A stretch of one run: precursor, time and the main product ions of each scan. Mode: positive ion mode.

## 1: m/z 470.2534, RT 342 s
{183.1018, 82}
{196.1109, 185}
{197.1171, 999}
{198.1204, 147}

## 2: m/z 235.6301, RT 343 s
{155.0816, 80}
{166.0762, 80}
{180.0812, 159}
{181.0928, 70}
{182.0949, 349}
{183.1020, 999}
{184.1035, 142}
{196.1081, 122}
{197.1171, 280}
{198.1242, 149}

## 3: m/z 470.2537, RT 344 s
{183.0999, 98}
{196.1111, 263}
{197.1171, 999}
{198.1198, 126}

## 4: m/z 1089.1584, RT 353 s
{120.0806, 834}
{213.0871, 308}
{258.1442, 994}
{270.1086, 282}
{355.1262, 433}
{426.2320, 343}
{549.1958, 271}
{567.2022, 999}
{568.2106, 364}
{812.4154, 320}

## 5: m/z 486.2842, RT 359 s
{196.1108, 280}
{197.1171, 999}
{198.1206, 153}
{210.1272, 114}
{211.1323, 504}
{212.1358, 80}
{486.2835, 374}

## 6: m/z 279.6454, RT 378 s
{104.1063, 372}
{112.9896, 201}
{124.9982, 260}
{136.9309, 278}
{154.9406, 216}
{180.9546, 229}
{184.0708, 999}
{190.9612, 546}
{216.9764, 690}
{228.9773, 233}

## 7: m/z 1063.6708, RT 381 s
{104.1072, 445}
{184.0721, 593}
{483.2465, 394}
{520.3387, 999}
{521.3421, 264}
{542.3198, 749}
{543.3224, 257}
{544.3369, 941}
{545.3432, 269}
{1063.6674, 197}

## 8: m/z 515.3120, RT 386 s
{104.1081, 110}
{146.9811, 662}
{181.0247, 61}
{184.0703, 61}
{216.9773, 47}
{240.0991, 151}
{257.2462, 58}
{313.2722, 999}
{314.2762, 78}
{459.2468, 596}

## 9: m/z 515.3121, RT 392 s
{104.1069, 252}
{146.9808, 138}
{184.0710, 43}
{216.9765, 36}
{313.2716, 261}
{415.2205, 30}
{459.2462, 999}
{460.2496, 55}
{478.3272, 95}
{485.7725, 31}

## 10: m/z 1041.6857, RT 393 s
{104.1071, 186}
{184.0719, 454}
{478.3272, 58}
{496.3375, 999}
{497.3410, 255}
{528.3436, 45}
{546.3533, 976}
{547.3570, 275}
{548.3589, 49}
{1041.6840, 231}

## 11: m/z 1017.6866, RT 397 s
{104.1098, 225}
{184.0727, 999}
{459.2445, 150}
{496.3376, 781}
{518.3166, 403}
{519.3264, 152}
{522.3543, 540}
{523.3553, 141}
{544.3337, 141}
{1017.6825, 269}

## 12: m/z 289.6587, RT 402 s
{104.1070, 329}
{124.9984, 295}
{167.0217, 194}
{184.0716, 999}
{190.9610, 318}
{214.9401, 404}
{216.9776, 338}
{232.9489, 199}
{237.9904, 224}
{256.0016, 434}

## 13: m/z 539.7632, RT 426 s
{184.0731, 116}
{186.0734, 34}
{196.1084, 37}
{197.1167, 72}
{210.1267, 108}
{211.1321, 999}
{212.1349, 153}
{287.1395, 36}
{340.3181, 64}
{341.3189, 58}

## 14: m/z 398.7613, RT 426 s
{163.0154, 215}
{184.0711, 102}
{296.2893, 93}
{319.1934, 468}
{320.1922, 75}
{331.2162, 81}
{337.2039, 999}
{338.2043, 143}
{355.2147, 203}
{356.2202, 60}

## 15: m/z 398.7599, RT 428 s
{124.9988, 165}
{163.0157, 173}
{181.0221, 67}
{184.0728, 75}
{313.2024, 64}
{319.1939, 396}
{331.2125, 139}
{337.2042, 999}
{338.2062, 201}
{355.2152, 270}

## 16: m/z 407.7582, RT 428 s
{86.0973, 406}
{124.9992, 841}
{163.0149, 979}
{184.0735, 590}
{258.0030, 301}
{333.1445, 545}
{334.1661, 514}
{335.1657, 999}
{337.2030, 746}
{351.1660, 323}

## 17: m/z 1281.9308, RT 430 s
{104.1071, 45}
{184.0722, 999}
{185.0759, 59}
{524.3701, 571}
{525.3740, 162}
{756.5533, 36}
{758.5683, 525}
{759.5717, 229}
{760.5741, 57}
{1281.9304, 322}

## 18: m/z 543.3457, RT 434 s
{86.0971, 48}
{104.1076, 165}
{146.9800, 65}
{184.0706, 60}
{319.2015, 37}
{341.3043, 208}
{478.3450, 42}
{487.2787, 999}
{488.2801, 67}
{506.3658, 49}

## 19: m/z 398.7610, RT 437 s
{125.0000, 81}
{163.0141, 195}
{184.0723, 103}
{313.2015, 97}
{319.1922, 351}
{320.1927, 70}
{331.2134, 240}
{337.2042, 999}
{338.2071, 241}
{355.2155, 254}

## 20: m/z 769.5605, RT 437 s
{146.9817, 104}
{184.0726, 999}
{185.0756, 60}
{502.3279, 39}
{575.5001, 55}
{597.4855, 82}
{598.4894, 36}
{721.4755, 75}
{758.5689, 55}
{759.5745, 37}

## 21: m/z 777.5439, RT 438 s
{146.9811, 899}
{184.0724, 582}
{478.3268, 165}
{502.3256, 196}
{575.5018, 506}
{576.5017, 105}
{597.4861, 999}
{598.4872, 195}
{721.4783, 777}
{722.4822, 228}

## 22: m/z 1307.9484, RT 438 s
{104.1063, 36}
{184.0726, 999}
{185.0754, 51}
{550.3860, 496}
{551.3885, 152}
{758.5683, 459}
{759.5726, 219}
{760.5735, 43}
{1307.9462, 236}

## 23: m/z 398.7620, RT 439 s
{124.9986, 81}
{163.0137, 192}
{184.0725, 83}
{296.2900, 82}
{319.1929, 367}
{320.1972, 91}
{331.2135, 124}
{337.2040, 999}
{338.2084, 226}
{355.2152, 194}

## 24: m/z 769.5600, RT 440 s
{146.9808, 81}
{184.0723, 999}
{185.0767, 61}
{575.5016, 42}
{597.4847, 119}
{598.4869, 40}
{721.4758, 64}
{722.4797, 33}
{758.5685, 64}
{759.5748, 37}

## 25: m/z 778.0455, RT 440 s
{146.9811, 842}
{184.0726, 385}
{478.3284, 138}
{502.3269, 182}
{575.5020, 389}
{576.5065, 148}
{597.4845, 999}
{598.4856, 256}
{721.4772, 803}
{722.4803, 170}

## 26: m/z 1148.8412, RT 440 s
{146.9825, 102}
{184.0720, 999}
{575.5043, 67}
{597.4854, 132}
{721.4816, 172}
{758.5682, 391}
{759.5713, 148}
{780.5491, 513}
{781.5504, 265}
{782.5635, 57}

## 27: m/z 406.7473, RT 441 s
{124.9998, 646}
{163.0135, 912}
{174.9897, 275}
{181.0249, 368}
{184.0733, 991}
{189.0030, 443}
{333.1495, 312}
{334.1691, 321}
{335.1666, 999}
{337.2036, 897}

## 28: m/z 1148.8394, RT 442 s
{146.9799, 85}
{184.0726, 999}
{597.4845, 103}
{721.4809, 158}
{722.4787, 63}
{758.5673, 318}
{759.5678, 163}
{780.5523, 484}
{781.5532, 257}
{782.5598, 75}

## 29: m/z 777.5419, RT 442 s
{146.9814, 736}
{184.0722, 292}
{478.3299, 163}
{502.3279, 201}
{575.5038, 471}
{576.5027, 133}
{597.4845, 999}
{598.4880, 167}
{721.4765, 759}
{722.4780, 173}

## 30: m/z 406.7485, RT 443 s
{125.0000, 652}
{163.0159, 999}
{174.9897, 238}
{184.0722, 652}
{189.0039, 445}
{333.1496, 564}
{334.1676, 320}
{335.1657, 581}
{337.2029, 632}
{351.1620, 242}

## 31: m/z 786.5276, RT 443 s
{184.0726, 999}
{185.0760, 65}
{478.3293, 127}
{479.3324, 38}
{502.3285, 218}
{503.3301, 67}
{575.5018, 38}
{784.5838, 53}

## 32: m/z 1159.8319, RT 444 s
{146.9800, 155}
{184.0717, 185}
{478.3256, 129}
{502.3193, 138}
{597.4888, 342}
{721.4808, 437}
{722.4766, 146}
{780.5499, 999}
{781.5541, 526}
{1156.8217, 140}

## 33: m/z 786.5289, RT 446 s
{184.0724, 999}
{185.0755, 82}
{478.3277, 117}
{502.3289, 189}
{503.3350, 60}
{575.5031, 46}
{784.5823, 47}

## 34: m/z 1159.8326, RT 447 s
{146.9798, 137}
{184.0722, 185}
{597.4855, 215}
{721.4747, 279}
{722.4811, 149}
{780.5485, 999}
{781.5574, 412}
{782.5649, 123}
{1156.8237, 120}
{1157.3308, 115}

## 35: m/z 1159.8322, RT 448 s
{146.9813, 170}
{184.0726, 146}
{502.3276, 127}
{597.4854, 215}
{721.4762, 314}
{722.4777, 143}
{780.5492, 999}
{781.5530, 403}
{782.5532, 157}
{1156.8219, 143}

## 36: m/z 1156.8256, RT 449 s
{478.3303, 168}
{502.3312, 254}
{597.4865, 186}
{721.4728, 301}
{722.4817, 174}
{777.5420, 191}
{778.0447, 146}
{780.5487, 999}
{781.5531, 466}
{1156.8313, 297}

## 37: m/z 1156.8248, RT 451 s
{184.0744, 143}
{502.3312, 233}
{597.4861, 190}
{721.4749, 323}
{722.4789, 111}
{777.5428, 170}
{780.5516, 999}
{781.5513, 310}
{782.5559, 107}
{1156.8265, 299}

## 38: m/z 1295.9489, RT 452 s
{104.1071, 60}
{184.0726, 999}
{185.0761, 50}
{520.3768, 30}
{538.3859, 439}
{539.3895, 116}
{758.5693, 462}
{759.5724, 183}
{760.5792, 51}
{1295.9449, 229}

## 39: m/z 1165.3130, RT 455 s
{184.0727, 919}
{198.0892, 284}
{478.3306, 441}
{502.3304, 999}
{503.3314, 404}
{575.5073, 367}
{758.5775, 223}
{780.5566, 312}
{781.5564, 414}
{1165.3113, 411}

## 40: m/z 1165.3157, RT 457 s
{184.0725, 999}
{478.3301, 359}
{479.3289, 207}
{502.3284, 941}
{503.3298, 261}
{575.5025, 358}
{758.5656, 231}
{780.5486, 231}
{781.5574, 190}
{1165.3113, 441}

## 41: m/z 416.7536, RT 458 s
{125.0001, 583}
{140.9831, 530}
{161.0165, 345}
{163.0157, 627}
{174.9887, 592}
{181.0265, 580}
{184.0723, 999}
{185.0101, 398}
{189.0034, 670}
{225.0444, 452}

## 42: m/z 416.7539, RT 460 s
{125.0011, 585}
{140.9826, 336}
{163.0141, 999}
{165.0192, 331}
{174.9899, 573}
{184.0730, 625}
{187.0030, 297}
{189.0029, 769}
{199.0250, 328}
{212.0190, 293}

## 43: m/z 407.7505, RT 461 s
{124.9997, 500}
{163.0139, 925}
{174.9873, 226}
{184.0729, 806}
{189.0046, 472}
{333.1513, 329}
{334.1700, 260}
{335.1668, 999}
{337.2055, 368}
{352.1780, 260}

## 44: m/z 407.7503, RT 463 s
{124.9990, 664}
{163.0146, 948}
{170.9945, 251}
{174.9895, 300}
{184.0724, 999}
{189.0046, 483}
{191.0011, 289}
{335.1652, 619}
{337.2035, 538}
{352.1777, 253}

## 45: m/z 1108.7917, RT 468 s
{146.9805, 230}
{502.3250, 50}
{575.5076, 76}
{597.4847, 299}
{598.4856, 100}
{721.4776, 395}
{722.4799, 115}
{780.5502, 999}
{781.5533, 451}
{782.5569, 115}

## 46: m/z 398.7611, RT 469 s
{125.0000, 130}
{163.0144, 106}
{181.0217, 56}
{184.0734, 89}
{296.2906, 52}
{319.1938, 311}
{331.2163, 150}
{337.2043, 999}
{338.2080, 191}
{355.2101, 144}

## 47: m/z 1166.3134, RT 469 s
{184.0721, 999}
{478.3297, 762}
{502.3271, 921}
{503.3322, 398}
{575.5018, 425}
{576.5041, 244}
{758.5738, 298}
{780.5535, 304}
{1164.7987, 309}
{1166.3094, 426}

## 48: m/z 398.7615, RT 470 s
{124.9988, 93}
{163.0162, 153}
{184.0728, 125}
{296.2911, 65}
{319.1956, 199}
{320.1955, 79}
{331.2148, 143}
{337.2050, 999}
{338.2062, 171}
{355.2147, 183}

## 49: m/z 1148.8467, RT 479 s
{146.9815, 94}
{184.0724, 999}
{185.0762, 87}
{597.4870, 106}
{721.4771, 177}
{722.4813, 97}
{758.5720, 341}
{759.5739, 153}
{780.5500, 547}
{781.5532, 259}

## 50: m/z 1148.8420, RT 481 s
{146.9810, 89}
{184.0722, 999}
{597.4820, 136}
{721.4803, 157}
{722.4766, 76}
{758.5676, 394}
{759.5712, 204}
{780.5481, 535}
{781.5524, 220}
{782.5585, 83}

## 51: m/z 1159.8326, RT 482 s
{146.9799, 178}
{184.0727, 278}
{478.3271, 99}
{502.3321, 134}
{575.5078, 122}
{597.4852, 166}
{721.4741, 340}
{722.4815, 159}
{780.5507, 999}
{781.5509, 486}

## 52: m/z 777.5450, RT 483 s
{146.9809, 788}
{164.9906, 99}
{184.0716, 186}
{502.3286, 85}
{575.5024, 462}
{576.5037, 112}
{597.4838, 999}
{598.4890, 215}
{721.4769, 809}
{722.4824, 193}

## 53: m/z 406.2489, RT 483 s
{86.0981, 278}
{124.9992, 686}
{163.0145, 999}
{170.9959, 536}
{184.0713, 875}
{185.0109, 235}
{189.0037, 554}
{334.1664, 430}
{335.1617, 312}
{337.2038, 290}

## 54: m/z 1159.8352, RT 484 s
{146.9822, 109}
{184.0733, 280}
{502.3324, 108}
{597.4836, 140}
{721.4786, 339}
{722.4829, 130}
{759.5775, 79}
{780.5505, 999}
{781.5570, 570}
{782.5603, 191}

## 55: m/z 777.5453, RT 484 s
{146.9814, 855}
{164.9909, 81}
{184.0724, 202}
{478.3266, 79}
{575.5042, 454}
{576.5038, 100}
{597.4852, 999}
{598.4875, 227}
{721.4780, 725}
{722.4841, 123}

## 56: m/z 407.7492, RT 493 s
{124.9993, 441}
{163.0163, 810}
{167.0064, 296}
{174.9884, 308}
{184.0742, 999}
{189.0029, 462}
{333.1476, 387}
{335.1613, 526}
{336.1701, 268}
{337.2058, 397}

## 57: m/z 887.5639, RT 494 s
{106.0724, 67}
{184.0734, 326}
{203.1761, 158}
{339.2883, 77}
{341.3041, 544}
{342.3067, 127}
{502.3336, 83}
{625.5157, 150}
{627.5358, 999}
{628.5338, 319}

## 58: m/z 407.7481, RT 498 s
{125.0002, 608}
{140.9862, 310}
{163.0135, 769}
{170.9963, 371}
{174.9899, 518}
{184.0727, 999}
{189.0068, 636}
{225.0451, 290}
{335.1638, 294}
{337.2033, 405}

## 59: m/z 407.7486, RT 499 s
{125.0002, 579}
{140.9849, 309}
{163.0145, 999}
{174.9872, 654}
{181.0246, 458}
{184.0730, 907}
{189.0051, 691}
{225.0417, 306}
{334.1653, 502}
{335.1639, 336}

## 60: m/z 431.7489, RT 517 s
{86.0984, 201}
{124.9987, 385}
{155.0008, 194}
{163.0143, 628}
{184.0717, 999}
{186.9888, 149}
{189.0033, 299}
{217.0147, 130}
{240.0982, 122}
{419.2541, 167}

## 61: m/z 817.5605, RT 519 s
{146.9812, 65}
{184.0727, 999}
{185.0748, 67}
{623.5016, 52}
{645.4834, 153}
{646.4875, 63}
{769.4782, 97}
{770.4800, 41}
{806.5677, 81}
{807.5699, 45}

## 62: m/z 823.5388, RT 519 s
{184.0732, 999}
{185.0753, 61}
{478.3306, 131}
{502.3280, 183}
{504.3459, 115}
{550.3290, 190}
{551.3286, 51}
{623.5017, 69}
{645.4860, 85}
{769.4810, 60}

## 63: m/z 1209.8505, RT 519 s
{146.9824, 81}
{184.0729, 999}
{185.0770, 106}
{645.4883, 127}
{769.4790, 101}
{784.5823, 78}
{806.5676, 342}
{807.5720, 174}
{828.5504, 341}
{829.5565, 148}

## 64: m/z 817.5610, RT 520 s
{146.9800, 57}
{184.0726, 999}
{185.0759, 50}
{623.5020, 40}
{645.4841, 149}
{646.4888, 65}
{769.4772, 86}
{770.4854, 50}
{806.5645, 78}
{807.5705, 30}

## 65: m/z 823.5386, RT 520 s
{146.9828, 52}
{184.0725, 999}
{185.0751, 110}
{478.3271, 112}
{479.3304, 54}
{502.3288, 181}
{504.3445, 130}
{550.3290, 175}
{551.3342, 43}
{645.4805, 94}

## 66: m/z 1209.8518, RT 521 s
{184.0725, 999}
{623.5016, 95}
{645.4852, 121}
{747.4902, 75}
{769.4741, 128}
{784.5848, 92}
{806.5734, 406}
{807.5703, 209}
{828.5542, 329}
{829.5540, 162}

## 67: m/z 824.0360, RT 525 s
{146.9822, 87}
{184.0727, 999}
{185.0775, 65}
{478.3317, 87}
{502.3304, 168}
{504.3445, 73}
{550.3268, 107}
{623.5021, 105}
{645.4858, 321}
{769.4757, 195}

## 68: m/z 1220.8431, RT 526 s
{184.0724, 999}
{645.4860, 168}
{646.4875, 77}
{769.4822, 218}
{770.4790, 98}
{806.5685, 456}
{807.5665, 142}
{828.5522, 400}
{829.5574, 221}
{830.5565, 110}

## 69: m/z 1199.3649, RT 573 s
{184.0721, 999}
{621.4808, 125}
{745.4796, 98}
{782.5684, 130}
{783.5721, 124}
{804.5505, 357}
{805.5611, 158}
{806.5676, 156}
{807.5776, 85}
{832.5800, 161}

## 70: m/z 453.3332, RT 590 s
{187.0362, 999}
{188.0394, 104}
{189.0400, 36}
{205.0413, 45}
{206.0617, 34}
{335.1762, 33}
{411.2763, 30}
{451.2244, 32}
{453.3289, 176}

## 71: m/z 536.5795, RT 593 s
{158.1538, 22}
{226.1213, 18}
{264.2567, 19}
{270.3116, 31}
{281.2927, 32}
{282.2789, 112}
{284.2943, 69}
{299.3042, 34}
{461.1769, 19}
{536.5774, 999}

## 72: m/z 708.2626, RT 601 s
{184.0740, 261}
{185.0746, 62}
{651.2087, 171}
{653.2128, 63}
{667.2359, 999}
{668.2428, 347}
{669.2321, 524}
{670.2359, 86}
{671.2282, 72}
{685.2463, 107}

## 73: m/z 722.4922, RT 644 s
{439.2036, 176}
{495.2654, 893}
{496.2681, 270}
{551.3281, 999}
{552.3315, 355}
{607.3909, 715}
{608.3951, 263}
{663.4525, 460}
{664.4548, 195}
{685.4311, 81}

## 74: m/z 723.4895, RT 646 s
{495.2657, 999}
{496.2714, 311}
{497.2733, 106}
{551.3295, 824}
{552.3301, 371}
{607.3870, 710}
{608.3953, 155}
{663.4528, 465}
{664.4575, 219}
{685.4338, 268}

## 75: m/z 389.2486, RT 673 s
{149.0199, 77}
{162.0116, 55}
{205.1619, 56}
{225.0357, 59}
{239.0130, 57}
{273.1171, 101}
{387.2089, 61}
{387.2374, 162}
{387.2749, 197}
{389.2509, 999}

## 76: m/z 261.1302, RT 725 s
{97.0796, 69}
{135.0794, 78}
{146.0868, 64}
{161.0931, 84}
{164.1063, 81}
{189.0886, 135}
{201.1135, 77}
{205.1171, 76}
{221.1600, 64}
{261.1311, 999}

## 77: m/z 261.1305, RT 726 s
{175.0948, 93}
{176.0800, 97}
{176.1152, 92}
{176.1464, 102}
{177.1214, 165}
{189.0924, 103}
{202.1053, 137}
{204.1229, 116}
{259.1611, 148}
{261.1299, 999}

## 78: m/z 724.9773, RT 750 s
{560.9955, 79}
{582.0145, 164}
{602.0358, 82}
{683.9464, 172}
{685.9604, 153}
{701.9630, 999}
{702.9615, 182}
{703.9617, 432}
{704.9624, 123}
{711.9603, 335}

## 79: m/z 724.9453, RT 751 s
{581.9854, 145}
{681.9309, 147}
{683.9194, 269}
{685.9330, 166}
{701.9322, 999}
{702.9424, 114}
{703.9288, 662}
{704.9399, 70}
{711.9225, 221}
{724.9468, 76}

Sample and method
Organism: Mus musculus
Acquired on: impact
Sample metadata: material: caecum tissue; extract: methanol-water (1:1); method: C18 RP-UHPLC, Bruker Maxis Impact, positive ESI; health: colorectal cancer
Dataset: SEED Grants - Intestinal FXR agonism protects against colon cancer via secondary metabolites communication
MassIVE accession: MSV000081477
